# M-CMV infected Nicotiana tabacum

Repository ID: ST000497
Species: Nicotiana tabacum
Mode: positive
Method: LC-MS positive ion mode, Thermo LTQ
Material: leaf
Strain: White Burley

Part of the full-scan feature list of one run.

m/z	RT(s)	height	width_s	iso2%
232.2	119	2.7e4	2	-
303.5	119	2.1e4	2	-
361.3	119	1.8e4	3	-
236.0	119	1.5e4	4	-
242.1	119	1.4e4	3	-
260.2	120	4.7e4	2	-
153.8	120	3.3e4	2	-
290.2	120	1.6e4	3	-
255.2	120	1.4e4	5	-
512.1	120	1.3e4	3	-
194.3	120	5.4e4	3	-
105.1	120	3.6e4	3	-
408.2	120	1.7e4	3	-
207.1	120	1.6e4	7	-
206.1	120	4.1e4	6	-
256.1	120	2.9e4	3	-
228.2	120	2.0e4	3	-
257.0	120	1.9e4	2	-
627.6	121	3.3e4	3	-
486.0	121	1.3e4	4	-
348.2	121	6.9e4	2	-
232.2	121	2.5e4	4	-
353.2	121	1.7e4	2	-
347.3	121	1.5e4	4	-
309.3	121	1.3e4	9	-
473.1	122	1.9e4	2	-
212.0	122	4.9e4	2	-
217.1	122	2.2e4	15	-
179.2	123	2.0e4	9	-
252.2	123	1.8e4	3	-
268.1	123	1.3e4	3	-
178.1	124	6.4e4	6	-
449.3	124	2.5e4	2	-
248.2	124	1.6e4	2	-
422.2	124	4.9e4	2	-
189.1	124	4.6e4	2	-
233.2	124	3.4e4	2	-
306.2	124	2.5e4	2	-
158.1	124	1.9e4	5	-
175.1	124	1.7e4	3	-
